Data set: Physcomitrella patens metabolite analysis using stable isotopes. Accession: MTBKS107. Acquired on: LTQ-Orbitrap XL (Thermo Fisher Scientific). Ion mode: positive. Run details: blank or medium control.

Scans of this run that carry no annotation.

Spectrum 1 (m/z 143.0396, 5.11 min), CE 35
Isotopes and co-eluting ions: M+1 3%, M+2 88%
98.093(11)
102.089(100)
103.061(2)
119.991(7)

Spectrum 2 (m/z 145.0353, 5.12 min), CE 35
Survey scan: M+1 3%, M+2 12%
104.048(100)
122.011(10)

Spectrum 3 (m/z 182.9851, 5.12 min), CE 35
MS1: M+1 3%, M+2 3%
141.998(100)

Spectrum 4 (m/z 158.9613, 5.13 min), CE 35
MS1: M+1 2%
97.049(100)
101.114(2)
107.055(14)
115.031(14)
117.028(49)
118.020(7)
128.961(5)

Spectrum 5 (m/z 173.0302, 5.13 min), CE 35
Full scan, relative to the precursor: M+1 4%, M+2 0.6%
127.051(3)
132.022(100)
143.015(2)
149.903(3)

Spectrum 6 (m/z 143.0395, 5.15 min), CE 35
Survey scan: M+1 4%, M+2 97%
98.058(10)
102.047(100)
119.998(8)

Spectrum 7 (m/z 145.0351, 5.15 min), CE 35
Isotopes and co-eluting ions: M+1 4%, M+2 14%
104.068(100)
122.029(10)

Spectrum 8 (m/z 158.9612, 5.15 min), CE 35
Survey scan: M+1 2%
96.997(100)
100.937(3)
107.129(9)
114.985(18)
117.040(31)
117.989(8)
129.037(7)

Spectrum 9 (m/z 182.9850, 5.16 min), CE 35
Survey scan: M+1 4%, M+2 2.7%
142.012(100)

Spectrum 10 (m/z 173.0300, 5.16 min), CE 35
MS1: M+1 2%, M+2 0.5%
127.037(2)
132.042(100)
149.890(2)

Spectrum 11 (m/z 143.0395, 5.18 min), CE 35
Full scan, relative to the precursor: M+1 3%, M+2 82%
98.117(11)
102.093(100)
103.071(2)
119.985(8)

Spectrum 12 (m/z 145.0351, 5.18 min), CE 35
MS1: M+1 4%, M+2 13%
104.063(100)
122.022(11)

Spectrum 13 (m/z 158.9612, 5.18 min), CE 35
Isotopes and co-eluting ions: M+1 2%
97.016(100)
100.974(3)
107.027(9)
114.993(17)
117.066(34)
118.039(7)
129.026(7)

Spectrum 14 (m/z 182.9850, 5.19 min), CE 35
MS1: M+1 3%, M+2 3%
142.012(100)

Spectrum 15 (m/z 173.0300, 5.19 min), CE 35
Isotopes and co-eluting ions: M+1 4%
127.026(3)
132.090(100)
142.936(2)
150.023(3)

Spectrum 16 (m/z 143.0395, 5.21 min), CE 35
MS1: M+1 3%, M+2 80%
98.034(11)
102.087(100)
103.107(2)
120.007(8)

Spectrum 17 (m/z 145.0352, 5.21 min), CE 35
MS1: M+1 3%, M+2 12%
104.099(100)
122.020(11)

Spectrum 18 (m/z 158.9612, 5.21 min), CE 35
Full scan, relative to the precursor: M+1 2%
97.086(100)
101.041(3)
107.007(6)
117.045(22)
118.100(8)
129.017(8)

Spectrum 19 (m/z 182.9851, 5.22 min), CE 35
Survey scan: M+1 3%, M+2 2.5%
141.944(100)

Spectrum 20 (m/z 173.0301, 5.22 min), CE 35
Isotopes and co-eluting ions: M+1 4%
127.079(3)
132.071(100)
143.024(3)
149.954(3)

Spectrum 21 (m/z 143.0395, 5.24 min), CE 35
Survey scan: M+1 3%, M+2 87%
98.100(12)
102.093(100)
120.014(8)

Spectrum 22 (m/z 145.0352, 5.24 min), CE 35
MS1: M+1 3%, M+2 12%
104.077(100)
122.035(11)

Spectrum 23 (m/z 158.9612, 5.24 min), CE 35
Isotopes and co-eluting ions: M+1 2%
97.047(100)
100.987(3)
107.098(7)
115.039(16)
117.027(30)
117.997(7)
128.988(7)

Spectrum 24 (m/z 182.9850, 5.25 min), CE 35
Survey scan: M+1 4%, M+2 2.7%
142.101(100)

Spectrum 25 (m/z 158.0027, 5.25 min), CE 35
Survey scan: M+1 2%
107.025(28)
114.083(3)
117.037(100)

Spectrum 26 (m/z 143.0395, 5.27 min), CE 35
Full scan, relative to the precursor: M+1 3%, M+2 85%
98.060(14)
102.089(100)
120.019(8)

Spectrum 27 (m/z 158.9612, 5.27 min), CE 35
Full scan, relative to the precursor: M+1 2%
97.068(100)
100.967(3)
107.024(6)
114.980(20)
117.034(21)
118.020(7)
128.975(7)

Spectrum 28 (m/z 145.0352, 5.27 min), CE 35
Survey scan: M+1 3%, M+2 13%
104.069(100)
122.094(11)

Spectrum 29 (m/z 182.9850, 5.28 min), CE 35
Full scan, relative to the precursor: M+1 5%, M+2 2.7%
141.992(100)

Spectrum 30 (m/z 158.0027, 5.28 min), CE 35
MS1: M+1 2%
107.050(27)
114.085(3)
117.036(100)

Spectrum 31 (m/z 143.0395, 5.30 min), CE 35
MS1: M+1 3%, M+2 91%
98.070(11)
102.065(100)
120.016(8)

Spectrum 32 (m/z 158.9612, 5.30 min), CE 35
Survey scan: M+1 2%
97.053(100)
101.071(3)
107.067(7)
114.963(19)
117.016(30)
118.005(7)
129.051(7)

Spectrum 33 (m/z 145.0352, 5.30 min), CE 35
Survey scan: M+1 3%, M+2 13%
104.061(100)
122.028(11)

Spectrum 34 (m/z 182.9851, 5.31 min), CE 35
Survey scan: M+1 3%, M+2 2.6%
141.981(100)

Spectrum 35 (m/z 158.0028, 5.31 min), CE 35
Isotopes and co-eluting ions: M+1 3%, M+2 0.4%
107.027(27)
114.051(2)
117.047(100)

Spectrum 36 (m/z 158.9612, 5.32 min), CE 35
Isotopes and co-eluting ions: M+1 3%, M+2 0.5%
97.058(100)
98.030(5)
101.044(2)
107.025(19)
115.073(16)
116.109(9)
117.054(78)
118.017(8)
128.975(7)

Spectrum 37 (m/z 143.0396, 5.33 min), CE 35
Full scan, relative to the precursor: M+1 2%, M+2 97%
102.140(100)
120.010(5)

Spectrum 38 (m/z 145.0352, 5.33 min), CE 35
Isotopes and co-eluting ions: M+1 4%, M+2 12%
104.078(100)
122.033(11)

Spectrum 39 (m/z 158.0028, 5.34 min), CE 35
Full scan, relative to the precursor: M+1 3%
107.046(27)
114.117(2)
117.045(100)

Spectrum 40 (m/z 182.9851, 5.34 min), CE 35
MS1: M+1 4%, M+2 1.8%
142.123(100)

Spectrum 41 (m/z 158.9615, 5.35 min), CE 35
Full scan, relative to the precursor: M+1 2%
97.025(100)
98.019(5)
100.998(3)
107.027(18)
114.108(2)
115.017(18)
117.056(62)
117.993(7)
129.033(7)

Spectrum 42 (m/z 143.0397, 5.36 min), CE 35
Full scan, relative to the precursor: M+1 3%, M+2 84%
102.095(100)
120.086(6)

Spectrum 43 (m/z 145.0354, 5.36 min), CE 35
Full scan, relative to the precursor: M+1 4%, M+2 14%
104.100(100)
122.114(8)

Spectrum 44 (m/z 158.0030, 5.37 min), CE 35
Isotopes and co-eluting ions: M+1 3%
107.044(27)
117.058(100)

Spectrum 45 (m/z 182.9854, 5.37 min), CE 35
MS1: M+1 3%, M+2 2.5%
142.108(100)

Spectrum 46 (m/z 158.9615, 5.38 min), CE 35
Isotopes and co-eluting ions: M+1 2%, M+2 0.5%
97.064(100)
98.056(4)
100.964(3)
107.103(18)
115.047(18)
116.064(8)
117.057(75)
118.012(7)
128.986(7)

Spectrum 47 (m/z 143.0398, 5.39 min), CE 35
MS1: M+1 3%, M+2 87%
102.100(100)
120.003(7)

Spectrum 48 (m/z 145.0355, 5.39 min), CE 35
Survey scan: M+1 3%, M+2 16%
104.062(100)
122.006(10)

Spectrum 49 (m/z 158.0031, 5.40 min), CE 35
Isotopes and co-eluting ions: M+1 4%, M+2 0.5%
107.020(26)
114.096(2)
117.037(100)

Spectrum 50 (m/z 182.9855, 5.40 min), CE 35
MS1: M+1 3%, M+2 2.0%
142.110(100)

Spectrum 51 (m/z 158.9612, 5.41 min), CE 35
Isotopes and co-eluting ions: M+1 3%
97.064(100)
97.989(4)
101.061(2)
107.038(18)
114.097(2)
115.034(16)
116.154(10)
117.026(72)
118.109(7)
129.005(8)

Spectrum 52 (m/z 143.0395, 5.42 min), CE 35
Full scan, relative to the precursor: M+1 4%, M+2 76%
102.114(100)
120.054(6)

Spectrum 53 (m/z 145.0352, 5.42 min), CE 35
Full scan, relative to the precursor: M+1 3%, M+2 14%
104.089(100)
122.052(11)

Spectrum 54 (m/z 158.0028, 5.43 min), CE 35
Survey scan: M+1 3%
107.038(27)
114.103(2)
117.038(100)

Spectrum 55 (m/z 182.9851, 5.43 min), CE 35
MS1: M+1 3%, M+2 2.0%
142.025(100)

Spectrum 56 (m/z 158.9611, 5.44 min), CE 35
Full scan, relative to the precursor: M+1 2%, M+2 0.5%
97.050(100)
98.002(5)
101.126(2)
107.010(18)
115.054(16)
116.034(9)
117.042(68)
118.029(8)
129.029(7)

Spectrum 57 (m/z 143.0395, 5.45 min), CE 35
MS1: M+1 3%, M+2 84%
102.088(100)
120.010(8)

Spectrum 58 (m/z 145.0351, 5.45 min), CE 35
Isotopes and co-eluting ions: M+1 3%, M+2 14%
104.048(100)
122.014(11)

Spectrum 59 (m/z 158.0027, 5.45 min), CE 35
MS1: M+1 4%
107.050(28)
114.135(2)
117.064(100)

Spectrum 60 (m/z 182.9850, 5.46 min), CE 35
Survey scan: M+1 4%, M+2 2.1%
141.998(100)

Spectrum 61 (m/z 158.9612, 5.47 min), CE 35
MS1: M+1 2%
97.048(100)
98.075(5)
101.135(3)
107.045(18)
115.027(16)
117.066(73)
118.021(8)
128.953(8)
145.100(2)

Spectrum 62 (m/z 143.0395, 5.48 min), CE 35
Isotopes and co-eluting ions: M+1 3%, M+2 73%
102.112(100)
119.999(6)

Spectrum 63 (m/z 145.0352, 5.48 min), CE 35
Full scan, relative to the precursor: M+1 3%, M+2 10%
104.098(100)
122.000(11)

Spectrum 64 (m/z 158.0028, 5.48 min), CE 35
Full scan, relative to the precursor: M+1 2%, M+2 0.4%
107.048(27)
114.087(2)
117.035(100)

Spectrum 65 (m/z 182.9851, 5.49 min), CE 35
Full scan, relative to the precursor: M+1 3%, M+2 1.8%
142.031(100)

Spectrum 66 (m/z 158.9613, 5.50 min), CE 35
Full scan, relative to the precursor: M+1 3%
97.038(100)
98.051(4)
101.094(3)
107.052(18)
115.051(17)
116.127(10)
117.081(69)
118.010(8)
129.025(7)
149.954(3)

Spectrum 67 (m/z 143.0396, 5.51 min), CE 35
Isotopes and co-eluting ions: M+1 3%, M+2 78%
97.134(2)
98.078(5)
99.068(15)
102.859(3)
114.937(6)
120.099(100)
125.043(5)
129.050(2)

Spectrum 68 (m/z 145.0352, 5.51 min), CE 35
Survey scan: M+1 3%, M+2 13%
104.083(100)
122.044(11)

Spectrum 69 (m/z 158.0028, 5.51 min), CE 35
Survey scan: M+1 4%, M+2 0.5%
107.074(26)
114.063(2)
117.029(100)

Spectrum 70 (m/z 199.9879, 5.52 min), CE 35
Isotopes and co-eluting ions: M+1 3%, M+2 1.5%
158.997(100)
176.969(4)

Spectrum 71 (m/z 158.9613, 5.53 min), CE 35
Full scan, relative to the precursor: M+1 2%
97.019(100)
98.061(5)
101.072(2)
107.056(19)
115.005(18)
117.083(67)
117.973(7)
129.002(9)

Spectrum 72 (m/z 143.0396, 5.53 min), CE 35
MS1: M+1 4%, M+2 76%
102.050(100)
119.993(6)

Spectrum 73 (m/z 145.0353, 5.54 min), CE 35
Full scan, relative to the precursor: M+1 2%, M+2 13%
104.083(100)
122.046(11)

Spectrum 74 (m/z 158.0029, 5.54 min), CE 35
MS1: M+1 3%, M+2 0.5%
107.064(29)
114.160(2)
117.029(100)
